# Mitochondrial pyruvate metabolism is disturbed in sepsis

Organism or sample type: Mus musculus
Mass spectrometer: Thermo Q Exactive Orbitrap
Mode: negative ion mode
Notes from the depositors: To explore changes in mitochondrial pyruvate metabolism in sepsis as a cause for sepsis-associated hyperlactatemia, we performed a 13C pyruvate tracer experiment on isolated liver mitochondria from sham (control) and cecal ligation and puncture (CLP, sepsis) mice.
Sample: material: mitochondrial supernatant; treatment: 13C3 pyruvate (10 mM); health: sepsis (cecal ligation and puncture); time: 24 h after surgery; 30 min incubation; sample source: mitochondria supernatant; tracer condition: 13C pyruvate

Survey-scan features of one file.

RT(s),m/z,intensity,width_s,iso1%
1516,344.169,5.8e5,22,-
1517,296.185,9.6e6,28,17
1517,372.321,3.4e5,30,-
1517,297.217,2.0e6,32,18
1517,357.237,1.9e6,25,-
1517,539.370,1.3e6,16,31
1517,301.212,9.8e5,24,-
1517,625.443,8.4e5,9,36
1517,239.128,6.0e5,13,-
1517,295.238,4.7e5,27,-
1517,305.222,3.4e5,14,-
1518,284.149,2.5e6,14,-
1518,355.258,1.4e6,26,-
1518,280.154,1.0e6,74,-
1518,241.191,9.9e5,17,-
1518,241.144,5.3e5,15,-
1518,194.155,4.7e5,30,-
1518,285.189,4.0e5,70,-
1518,285.217,3.6e5,17,-
1518,208.101,3.3e5,10,-
1518,351.263,6.4e5,24,-
1518,328.247,4.8e5,18,-
1518,299.196,3.4e5,77,-
1519,265.131,3.5e5,15,-
1520,207.150,8.7e5,22,-
1521,314.224,4.4e5,14,-
1522,252.160,1.9e6,70,-
1523,98.061,4.1e6,37,-
1523,303.191,2.7e6,22,14
1523,236.201,6.2e5,13,-
1524,312.126,1.3e6,13,-
1524,413.301,9.4e5,19,-
1524,154.124,9.3e5,13,-
1524,484.339,5.5e5,17,-
1524,264.243,5.3e5,27,-
1524,536.370,4.1e5,11,-
1524,271.173,3.5e5,15,-
1524,553.385,1.6e6,9,29
1524,172.958,5.7e5,60,-
1525,498.354,8.3e5,12,-
1525,580.470,5.8e5,12,-
1526,481.328,1.1e6,11,30
1526,467.312,1.1e6,12,23
1526,342.190,8.5e5,41,-
1526,242.167,4.9e5,13,-
1526,537.354,4.0e5,11,-
1527,209.154,3.6e5,11,-
1527,338.232,3.2e5,9,-
1527,425.337,6.6e6,18,26
1527,310.237,5.2e5,25,-
1527,242.164,3.3e5,13,-
1527,291.170,3.2e5,13,-
1527,499.357,3.2e5,6,-
1528,322.161,4.5e5,12,-
1528,523.375,1.4e6,12,29
1528,253.144,1.1e6,14,-
1528,344.261,9.5e5,20,-
1528,272.149,6.6e5,17,-
1529,525.391,1.9e6,9,-
1529,171.150,1.7e6,17,-
1529,184.170,1.5e6,15,-
1529,399.285,3.7e5,21,-
1529,293.162,3.3e5,19,-
1529,257.186,3.5e6,20,16
1530,345.245,2.2e6,25,-
1530,317.206,1.5e6,18,-
1530,511.375,1.3e6,18,32
1531,343.258,5.1e6,25,-
1531,526.394,5.7e5,9,-
1531,284.222,1.1e7,23,-
1531,142.124,5.8e6,26,-
1531,198.150,2.9e6,26,-
1531,283.238,2.0e6,47,-
1531,260.165,6.3e5,20,-
1531,255.171,4.7e5,46,-
1532,325.211,1.1e6,38,-
1532,319.214,3.3e5,14,-
1532,350.231,9.2e5,14,-
1532,338.288,4.7e5,44,-
1533,344.242,1.1e7,24,-
1533,233.118,2.1e6,18,18
1533,213.149,8.2e5,18,-
1533,143.127,4.9e5,24,-
1533,315.179,4.2e5,12,-
1533,199.153,3.7e5,25,-
1533,322.195,3.6e5,15,-
1534,284.241,4.1e5,18,-
1534,371.290,3.8e5,62,-
1535,397.306,1.2e6,59,26
1535,284.131,8.0e5,16,-
1535,160.893,4.8e5,107,-
1535,320.198,1.1e6,20,-
1536,285.225,1.8e6,22,-
1536,309.169,4.0e5,12,-
1536,297.180,3.2e5,28,-
1537,356.278,3.5e5,37,-
1537,211.134,6.5e6,20,-
1537,343.302,1.6e6,17,-
1537,386.253,3.7e5,33,-
1538,144.111,3.2e5,16,-
1539,339.227,1.6e6,22,21
1539,337.284,2.3e6,44,-
1540,212.137,8.3e5,17,-
1541,342.299,7.2e6,17,-
1541,159.894,4.1e5,104,-
1541,255.179,4.1e5,30,-
1542,338.195,9.1e5,31,-
1543,282.170,2.8e6,83,18
1544,227.128,1.8e6,14,-
1544,201.149,1.3e6,13,-
1544,215.165,3.6e5,17,-
1544,156.895,3.6e5,109,-
1544,328.284,4.8e6,18,20
1544,127.113,3.8e5,20,-
1544,253.163,3.4e5,38,-
1545,337.211,9.5e5,13,-
1545,495.343,3.9e5,27,-
1546,214.144,2.4e6,43,-
1546,226.181,1.7e6,38,15
1546,286.201,1.8e6,26,-
1547,385.305,3.6e6,32,23
1547,357.310,6.2e5,45,-
1547,359.225,4.4e5,57,-
1547,183.139,1.3e6,33,-
1547,196.170,7.0e5,16,-
1547,228.131,3.2e5,8,-
1548,327.227,1.8e6,41,19
1548,318.227,1.1e6,47,-
1548,243.159,1.1e6,12,-
1548,363.227,7.7e5,14,-
1548,220.134,5.0e5,28,-
1548,287.204,3.1e5,14,-
1548,193.123,5.9e5,22,-
1550,324.180,7.1e5,72,-
1550,527.370,3.4e5,33,-
1550,196.134,2.2e6,34,-
1550,359.253,1.3e6,41,-
1550,223.133,9.0e5,20,-
1551,264.196,2.3e6,54,-
1551,308.185,1.4e6,29,-
1551,262.144,6.0e5,15,-
1551,248.165,3.5e5,71,-
1551,185.118,3.3e5,15,-
1551,250.217,4.0e5,12,-
1552,297.046,3.7e5,15,-
1552,298.274,1.1e6,29,-
1552,359.195,3.3e5,13,-
1552,309.189,3.2e5,18,-
1553,310.201,8.0e6,17,19
1553,393.238,3.4e5,18,-
1554,269.222,3.6e5,33,-
1554,155.108,9.0e5,46,-
1554,445.186,3.6e5,11,-
1555,309.181,3.6e5,45,-
1555,265.199,4.5e5,51,-
1555,370.233,3.8e5,22,-
1555,283.190,3.4e5,20,-
1555,239.128,3.3e5,18,-
1556,99.009,8.6e5,28,-
1556,241.056,3.6e5,13,-
1556,172.909,3.4e5,79,-
1556,186.150,1.8e6,31,-
1556,415.353,3.6e5,21,-
1556,304.167,3.5e5,26,-
1556,178.911,3.3e5,93,-
1557,239.059,2.9e6,15,-
1557,329.243,2.0e6,17,19
1557,223.028,1.0e6,14,-
1557,100.077,9.0e5,101,-
1557,192.139,8.9e5,32,-
1557,335.209,4.9e5,17,-
1557,321.253,4.7e5,16,-
1558,282.225,4.0e5,26,-
1558,240.196,3.4e5,20,-
1559,102.056,2.0e6,21,-
1559,240.059,4.5e5,16,-
1559,343.222,3.8e5,16,-
1559,175.909,3.5e5,87,-
1559,325.200,5.4e5,18,-
1559,170.910,5.1e5,74,-
1559,172.134,3.8e5,129,-
1559,271.173,3.6e5,20,-
1559,339.190,3.4e5,13,-
1560,292.191,1.8e6,14,-
1560,291.170,6.8e5,17,-
1560,484.375,4.9e5,16,-
1560,325.284,3.4e5,41,-
1560,368.279,3.2e5,24,-
1560,316.211,1.2e6,24,-
1560,176.909,8.6e5,90,-
1560,411.321,7.2e5,62,-
1560,368.206,4.7e5,114,-
1560,401.337,3.2e5,17,-
1562,334.248,3.5e6,16,21
1562,200.092,3.4e5,116,-
1562,267.207,7.4e5,43,-
1562,173.909,6.2e5,81,-
1562,260.165,3.7e5,18,-
1563,327.263,5.0e5,19,-
1563,322.201,7.7e5,65,-
1564,357.274,4.6e5,29,-
1565,293.194,3.4e5,12,-
1565,182.155,3.2e5,17,-
1565,283.103,2.6e6,245,-
1565,174.908,6.5e5,100,-
1565,223.121,3.5e5,29,-
1565,281.175,3.3e5,14,-
1567,237.136,5.5e5,27,-
1568,187.134,8.7e5,16,-
1569,354.226,8.1e6,18,20
1569,255.179,4.3e5,32,-
1569,368.315,6.0e5,20,-
1569,387.275,4.2e5,12,-
1569,257.194,3.6e5,15,-
1570,383.290,6.0e5,35,-
1570,271.202,3.2e5,45,-
1570,350.195,4.2e5,101,-
1571,239.067,3.6e6,12,11
1571,256.191,2.4e6,29,-
1571,98.025,3.2e5,138,-
1572,397.233,3.6e5,34,-
1572,313.164,3.5e5,11,-
1573,326.196,2.1e6,91,-
1573,185.118,3.5e5,12,-
1573,365.243,2.0e6,22,22
1573,194.155,7.6e5,25,-
1573,296.204,3.6e5,29,-
1573,346.258,3.5e5,25,-
1574,224.075,3.4e5,17,-
1575,335.232,6.0e5,47,-
1575,384.201,5.1e5,17,-
1575,225.160,3.8e5,18,-
1575,393.347,3.4e5,30,-
1575,395.254,1.2e6,15,-
1575,384.257,1.1e6,20,-
1575,143.127,4.5e5,15,-
1575,359.209,4.0e5,16,-
1575,167.071,3.8e5,23,-
1576,161.045,4.3e6,879,6
1576,140.108,2.1e6,24,-
1576,236.105,1.4e6,13,-
1576,279.207,1.4e6,28,18
1576,221.154,1.0e6,13,-
1576,320.198,8.3e5,37,-
1576,225.132,5.2e5,24,-
1576,220.146,4.7e5,11,-
1576,327.199,4.5e5,36,-
1577,112.002,3.4e5,55,-
1577,323.232,3.1e6,24,22
1577,416.021,1.5e6,14,-
1578,324.180,3.8e5,53,-
1578,303.227,3.5e5,14,-
1578,298.220,3.4e5,19,-
1578,383.253,5.1e6,22,-
1578,296.131,4.7e5,22,-
1579,266.212,4.3e6,20,-
1579,355.222,8.4e5,42,-
1580,326.232,8.2e6,20,19
1580,250.144,1.2e6,53,-
1580,309.169,8.6e5,13,-
1580,380.206,3.1e5,50,-
1581,224.129,3.4e6,24,-
1581,227.176,1.8e6,14,-
1581,183.186,1.7e6,13,-
1581,427.353,4.8e5,33,-
1581,365.279,4.1e5,26,-
1581,100.934,1.1e7,91,-
1581,250.180,1.1e6,41,-
1581,174.113,8.7e5,95,-
1582,264.160,6.6e5,58,-
1582,251.176,4.6e5,21,-
1583,381.238,7.1e5,60,-
1583,351.227,5.6e5,68,-
1584,315.191,7.0e5,19,-
1584,307.201,3.2e5,9,-
1585,435.285,3.6e5,19,-
1585,181.171,3.8e5,10,-
1585,293.222,3.7e5,17,-
1586,254.212,6.1e5,18,-
1586,469.364,4.6e5,46,-
1586,167.108,3.6e5,26,-
1586,236.129,3.9e6,22,14
1586,399.249,4.4e5,75,-
1586,283.263,3.4e5,129,-
1587,239.165,8.0e5,17,-
1588,363.227,1.0e6,23,-
1588,334.201,4.7e5,41,-
1588,309.253,4.4e5,15,-
1588,353.315,3.5e5,6,-
1588,284.241,3.4e5,14,-
1588,257.139,4.6e5,12,-
1588,594.412,3.8e5,9,-
1588,538.386,3.4e5,9,-
1589,116.928,8.8e6,7,-
1589,99.926,3.7e6,281,-
1589,113.926,2.0e6,212,-
1589,101.934,1.5e6,193,-
1589,117.919,1.3e6,176,-
1589,314.232,8.8e5,47,-
1589,388.316,6.0e5,11,-
1589,309.181,4.2e5,14,-
1589,131.071,3.3e5,14,-
1589,343.258,6.1e6,25,19
1589,113.022,2.9e6,43,-
1589,306.170,2.0e6,17,18
1589,368.152,1.0e6,39,-
1589,99.006,8.1e5,42,-
1589,102.932,3.5e5,55,-
1589,401.337,3.3e5,14,-
1590,239.128,5.2e6,13,16
1590,141.015,2.1e6,2,-
1590,311.233,1.6e6,28,-
1590,115.919,1.4e6,4,-
1590,413.337,1.3e6,17,25
1590,195.139,1.2e6,14,-
1590,236.165,8.9e5,37,-
1590,296.222,6.8e5,19,-
1590,370.167,5.6e5,12,-
1590,407.254,5.6e5,14,-
1590,396.311,4.7e5,13,-
1590,347.209,4.5e5,16,-
1590,387.248,3.6e5,21,-
1590,405.274,3.3e5,20,-
1590,371.253,6.9e6,17,20
1590,116.921,4.7e6,212,-
1590,132.923,3.7e6,206,-
1590,131.944,2.4e6,294,-
1590,128.950,1.1e6,185,-
1590,439.353,9.6e5,44,-
1590,238.181,9.1e5,32,-
1590,98.939,7.6e5,143,-
1590,313.248,6.5e5,28,-
1590,453.369,6.3e5,16,-
1590,413.264,5.4e5,49,-
1590,496.338,5.3e5,15,-
1590,319.214,5.2e5,25,-
1590,373.233,5.0e5,59,-
1590,395.327,4.4e5,11,-
1590,377.243,4.2e5,15,-
1590,279.178,4.1e5,15,-
1590,421.269,4.0e5,14,-
1590,455.275,4.0e5,17,-
1590,380.206,3.5e5,6,-
1590,241.155,3.3e5,9,-
1591,427.280,4.4e6,16,23
1591,299.233,1.7e6,21,19
1591,181.009,1.5e6,22,-
1591,379.331,8.2e5,10,-
1591,185.043,7.5e5,41,-
1591,143.021,6.0e5,30,-
1591,141.020,5.3e5,5,-
1591,325.248,4.8e5,51,-
1591,246.980,4.7e5,17,-
1591,251.152,4.5e5,19,-
1591,414.369,4.2e5,20,-
1591,359.289,4.1e5,15,-
1591,432.322,3.9e5,49,-
1591,372.249,3.4e5,10,-
1592,216.160,1.5e6,14,-
1592,370.222,1.1e6,39,-
1592,450.358,8.8e5,41,-
1592,223.133,5.7e5,15,-
1592,303.004,4.7e5,10,-
1592,235.017,4.6e5,16,-
1592,449.265,4.0e5,21,-
1592,367.222,3.9e5,93,-
1592,305.162,3.8e5,14,-
1592,492.344,3.5e5,41,-
1592,112.002,3.3e5,5,-
1592,509.359,2.3e6,18,-
1592,263.011,2.2e6,13,-
1592,316.167,6.2e5,17,-
1592,412.269,4.6e5,41,-
1592,403.236,3.4e5,11,-
1592,200.093,3.3e5,7,-
1593,270.189,9.0e5,15,-
1593,277.027,6.2e5,15,-
1593,391.258,4.9e5,15,-
1593,499.375,4.3e5,11,-
1593,241.105,3.4e5,15,-
1593,223.019,1.0e7,19,-
1593,305.022,4.7e6,12,10
1593,387.024,1.3e6,9,-
1593,329.206,9.6e5,15,-
1593,251.050,7.2e5,18,-
1594,238.217,6.7e5,13,-
1594,291.006,6.3e5,12,-
1594,390.149,4.4e5,15,-
1594,116.928,9.2e6,34,-
1594,328.211,4.5e6,27,19
1594,169.048,2.7e6,28,-
1594,345.013,1.1e6,13,-
1594,240.196,5.8e5,22,-
1594,321.253,5.4e5,21,-
1595,269.186,5.6e6,17,-
1595,209.004,1.1e6,17,-
1595,380.254,9.3e5,15,-
1595,224.023,6.4e5,18,-
1595,344.233,5.5e5,11,-
1595,194.082,3.8e5,22,-
